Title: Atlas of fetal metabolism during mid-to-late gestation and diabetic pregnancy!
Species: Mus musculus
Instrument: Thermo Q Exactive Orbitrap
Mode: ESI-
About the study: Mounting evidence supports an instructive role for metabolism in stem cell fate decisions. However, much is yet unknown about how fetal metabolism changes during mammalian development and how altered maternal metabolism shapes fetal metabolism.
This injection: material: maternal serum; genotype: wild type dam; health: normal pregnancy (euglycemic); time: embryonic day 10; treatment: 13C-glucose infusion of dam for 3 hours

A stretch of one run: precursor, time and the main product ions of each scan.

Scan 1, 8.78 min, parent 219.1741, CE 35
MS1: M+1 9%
219.0909 [12] 219.1398 [11] 219.1742 [1000] 219.2190 [10] 219.2466 [6] 219.2703 [8]

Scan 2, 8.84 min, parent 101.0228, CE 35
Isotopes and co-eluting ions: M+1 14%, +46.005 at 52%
56.9943 [1000] 57.0331 [99] 60.9916 [477] 73.0280 [111] 83.9671 [43] 101.0229 [751]

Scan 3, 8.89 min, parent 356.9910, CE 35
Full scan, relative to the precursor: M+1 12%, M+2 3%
88.0388 [45] 155.0812 [73] 157.0969 [59] 215.9488 [96] 266.9964 [1000] 269.0119 [76]

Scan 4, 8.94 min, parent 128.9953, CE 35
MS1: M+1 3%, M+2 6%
57.0330 [68] 58.9924 [811] 67.0175 [144] 68.9942 [648] 83.0123 [35] 85.0279 [89] 85.0642 [40] 128.9953 [1000]

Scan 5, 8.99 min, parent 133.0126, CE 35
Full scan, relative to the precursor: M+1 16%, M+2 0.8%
71.0123 [456] 72.9916 [96] 89.0229 [69] 115.0021 [1000] 116.0055 [99] 133.0126 [389]

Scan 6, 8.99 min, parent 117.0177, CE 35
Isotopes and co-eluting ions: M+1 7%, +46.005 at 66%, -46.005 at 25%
60.9916 [272] 72.0079 [44] 72.9683 [123] 73.0279 [1000] 74.0235 [49] 74.9926 [78] 99.0072 [84] 117.0177 [232]

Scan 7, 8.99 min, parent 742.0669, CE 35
85.9031 [125] 313.0527 [210] 314.0540 [198] 351.0107 [1000] 407.0939 [174] 448.9766 [344] 465.0854 [172]

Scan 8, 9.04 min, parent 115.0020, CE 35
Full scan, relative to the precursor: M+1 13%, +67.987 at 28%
68.9943 [76] 71.0123 [1000] 71.0487 [111] 115.0021 [120]

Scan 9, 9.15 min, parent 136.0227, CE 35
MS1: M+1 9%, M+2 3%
73.0190 [187] 74.0224 [221] 74.9982 [49] 78.9574 [128] 118.0121 [1000] 119.0156 [52] 136.0226 [387]

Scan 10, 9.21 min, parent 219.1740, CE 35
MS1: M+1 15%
219.0780 [7] 219.1001 [5] 219.1395 [13] 219.1742 [1000] 219.2188 [10] 219.2598 [11]

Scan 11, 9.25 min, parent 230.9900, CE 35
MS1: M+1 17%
71.0123 [60] 107.0486 [94] 115.0021 [331] 133.0126 [1000] 151.0386 [67]

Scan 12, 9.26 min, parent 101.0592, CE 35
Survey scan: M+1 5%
56.9943 [741] 60.9916 [438] 99.0410 [35] 101.0592 [1000]

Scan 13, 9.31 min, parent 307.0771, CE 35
57.0332 [132] 71.0123 [96] 73.0276 [62] 74.0232 [111] 75.0072 [158] 83.0125 [66] 86.0107 [57] 87.0073 [357]
88.0391 [81] 89.0225 [93] 101.0228 [102] 110.9785 [59] 111.0072 [61] 125.1069 [701] 129.0180 [257] 129.0647 [83]
130.0861 [193] 143.0812 [202] 143.8139 [68] 145.0967 [272] 147.0284 [174] 155.1172 [124] 157.0971 [107] 167.1177 [180]
171.0762 [77] 187.1073 [1000] 191.0185 [180] 209.8180 [72]

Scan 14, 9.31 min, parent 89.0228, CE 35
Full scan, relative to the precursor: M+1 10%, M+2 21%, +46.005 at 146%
59.0123 [41] 71.0124 [38] 73.0101 [16] 89.0229 [1000]

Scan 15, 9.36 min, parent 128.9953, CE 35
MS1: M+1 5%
58.9924 [744] 67.0173 [31] 68.9942 [678] 78.9573 [32] 79.9557 [34] 85.0278 [73] 128.9952 [1000]

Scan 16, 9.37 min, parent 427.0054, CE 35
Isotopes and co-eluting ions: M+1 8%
78.9574 [116] 156.9345 [86] 158.9243 [42] 187.1076 [50] 214.0023 [252] 237.0194 [41] 256.9517 [98] 267.0302 [77]
283.0232 [240] 285.0394 [83] 301.0341 [954] 301.0669 [59] 311.0186 [955] 329.0289 [1000] 346.7267 [41]

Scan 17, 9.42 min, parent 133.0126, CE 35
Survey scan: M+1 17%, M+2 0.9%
71.0123 [433] 72.9916 [94] 89.0228 [60] 115.0021 [1000] 116.0055 [92] 133.0126 [382]

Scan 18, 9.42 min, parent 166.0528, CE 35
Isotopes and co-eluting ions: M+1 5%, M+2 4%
68.9942 [197] 79.9558 [374] 80.9636 [30] 122.0313 [15] 166.0528 [1000]

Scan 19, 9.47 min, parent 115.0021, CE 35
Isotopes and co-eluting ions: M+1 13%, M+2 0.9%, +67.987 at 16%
68.9942 [69] 71.0123 [1000] 71.0485 [98] 72.0156 [45] 115.0022 [90]

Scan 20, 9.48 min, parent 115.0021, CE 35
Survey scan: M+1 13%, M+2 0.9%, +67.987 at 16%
59.0122 [105] 60.9916 [961] 72.9682 [379] 73.0280 [1000] 74.0230 [113] 74.9921 [211] 99.0075 [79] 99.9243 [92]

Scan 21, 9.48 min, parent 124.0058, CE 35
79.9557 [434] 94.0275 [62] 124.0059 [1000]

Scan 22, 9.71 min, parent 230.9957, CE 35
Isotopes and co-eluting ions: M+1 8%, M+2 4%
107.0486 [112] 151.0385 [1000] 230.9958 [191]

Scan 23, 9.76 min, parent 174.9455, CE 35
78.9575 [1000] 158.9235 [184]

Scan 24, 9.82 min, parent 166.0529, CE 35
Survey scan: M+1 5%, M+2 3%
68.9942 [174] 79.9557 [347] 80.9637 [28] 122.9655 [22] 140.9763 [14] 166.0527 [1000]

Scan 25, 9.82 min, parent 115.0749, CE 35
68.9943 [153] 71.0123 [1000] 71.0487 [189] 73.0698 [40] 79.9557 [64] 98.0235 [50] 103.1088 [48] 115.0750 [582]

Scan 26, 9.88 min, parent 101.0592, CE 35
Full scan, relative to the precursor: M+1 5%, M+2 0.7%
56.9943 [1000] 60.9916 [593] 99.0412 [47] 101.0592 [921]

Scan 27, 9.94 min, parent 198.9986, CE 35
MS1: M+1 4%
58.9924 [219] 68.9942 [279] 74.0055 [45] 78.9575 [181] 80.9636 [84] 96.9585 [44] 120.0111 [45] 128.9952 [1000]
136.0061 [43] 146.9861 [137]

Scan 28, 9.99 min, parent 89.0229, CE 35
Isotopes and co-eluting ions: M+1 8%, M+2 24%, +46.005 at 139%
59.0122 [43] 60.9917 [101] 71.0123 [41] 73.0100 [31] 87.0072 [30] 89.0228 [1000]

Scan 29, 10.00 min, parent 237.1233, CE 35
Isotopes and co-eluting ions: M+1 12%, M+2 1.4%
61.9871 [21] 65.0062 [20] 78.9573 [216] 133.0236 [24] 166.0527 [146] 167.0560 [25] 193.1332 [161] 200.8998 [31]
218.9100 [78] 237.1234 [1000]

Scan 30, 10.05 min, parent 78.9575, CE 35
62.9627 [7] 78.9575 [1000]

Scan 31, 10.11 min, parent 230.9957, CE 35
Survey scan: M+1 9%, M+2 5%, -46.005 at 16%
107.0485 [143] 151.0385 [1000] 212.8927 [55] 230.9957 [214]

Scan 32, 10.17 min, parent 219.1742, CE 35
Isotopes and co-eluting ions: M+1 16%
78.9573 [7] 96.9582 [6] 219.1742 [1000]

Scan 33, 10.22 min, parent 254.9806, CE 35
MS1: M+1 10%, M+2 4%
71.0123 [64] 115.0021 [270] 175.0232 [1000]

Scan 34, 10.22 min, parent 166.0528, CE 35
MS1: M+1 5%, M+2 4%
68.9942 [152] 78.9575 [225] 79.9557 [334] 80.9635 [31] 87.0071 [16] 122.0312 [14] 122.9659 [20] 166.0527 [1000]

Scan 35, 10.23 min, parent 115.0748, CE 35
59.0123 [70] 68.9942 [102] 69.9076 [54] 71.0123 [1000] 71.0487 [145] 72.0440 [58] 115.0749 [623]

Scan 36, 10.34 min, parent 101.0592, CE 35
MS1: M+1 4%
56.9943 [813] 60.9916 [463] 101.0592 [1000]

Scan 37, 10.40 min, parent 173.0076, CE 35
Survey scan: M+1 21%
85.0279 [1000] 86.0312 [67] 111.0072 [85] 129.0177 [127]

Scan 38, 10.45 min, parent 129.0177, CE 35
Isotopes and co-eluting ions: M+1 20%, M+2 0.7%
58.9924 [154] 68.9942 [146] 85.0279 [1000] 86.0313 [87] 129.0175 [74]

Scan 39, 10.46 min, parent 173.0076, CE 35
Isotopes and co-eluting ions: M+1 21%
76.9684 [41] 78.9574 [63] 85.0279 [137] 86.0313 [861] 87.0348 [837] 88.0381 [150] 94.9790 [192] 96.9585 [48]
113.0141 [85] 130.0210 [79] 131.0242 [162] 132.0273 [47] 156.9253 [1000] 157.9247 [59]

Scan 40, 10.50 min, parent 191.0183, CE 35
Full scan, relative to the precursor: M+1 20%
85.0279 [303] 87.0072 [479] 111.0072 [1000] 112.0105 [100] 129.0177 [70] 191.0183 [70]

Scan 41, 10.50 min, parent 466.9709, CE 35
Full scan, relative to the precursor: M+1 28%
96.9586 [560] 218.7866 [260] 225.0350 [420] 232.8750 [291] 251.0132 [1000] 281.0250 [298] 296.0115 [269] 369.0051 [849]

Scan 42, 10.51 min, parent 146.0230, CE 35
73.9680 [362] 85.0280 [757] 87.0073 [1000] 91.9413 [445] 129.0171 [521]

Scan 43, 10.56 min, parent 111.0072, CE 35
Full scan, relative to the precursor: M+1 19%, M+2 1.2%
65.0255 [19] 67.0174 [338] 68.0207 [33] 83.0121 [31] 85.0278 [30] 111.0072 [1000]

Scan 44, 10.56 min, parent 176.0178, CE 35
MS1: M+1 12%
78.9574 [85] 86.0312 [142] 87.0346 [1000] 88.0380 [782] 96.9585 [966] 113.0138 [40] 114.0173 [134] 131.0246 [60]
132.0278 [199] 136.9383 [84] 157.9250 [61] 158.9217 [43]

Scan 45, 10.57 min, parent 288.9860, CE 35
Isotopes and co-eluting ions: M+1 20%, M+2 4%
85.0280 [105] 87.0072 [182] 96.9585 [1000] 111.0072 [823] 129.0177 [65] 173.0074 [54] 191.0182 [552]

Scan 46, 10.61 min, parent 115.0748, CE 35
59.0125 [52] 62.9272 [53] 68.9944 [157] 71.0123 [1000] 71.0488 [165] 72.0444 [53] 75.9714 [62] 84.0851 [52]
87.0547 [61] 115.0749 [635]

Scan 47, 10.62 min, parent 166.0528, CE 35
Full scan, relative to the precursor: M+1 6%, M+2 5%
68.9942 [188] 79.9557 [385] 80.9636 [27] 166.0527 [1000]

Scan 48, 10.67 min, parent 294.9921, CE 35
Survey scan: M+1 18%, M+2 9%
111.0072 [1000] 112.0105 [41] 129.0177 [41] 138.9857 [53] 154.9971 [126] 199.0039 [73] 294.9921 [47]

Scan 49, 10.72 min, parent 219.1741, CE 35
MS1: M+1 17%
96.9584 [28] 98.9542 [18] 113.0136 [9] 219.1743 [1000]

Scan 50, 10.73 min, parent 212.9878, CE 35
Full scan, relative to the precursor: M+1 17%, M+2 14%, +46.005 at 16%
74.9923 [58] 86.9684 [60] 87.0072 [249] 125.0079 [72] 126.9871 [1000] 141.0027 [99] 144.9977 [191] 168.9978 [41]
187.0085 [68]

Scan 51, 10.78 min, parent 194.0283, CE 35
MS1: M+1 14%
59.0398 [53] 87.0347 [229] 88.0105 [203] 88.0381 [194] 89.0139 [305] 90.0174 [130] 96.9584 [237] 112.0106 [47]
113.0139 [433] 114.0172 [1000] 132.0278 [71] 194.0282 [91]
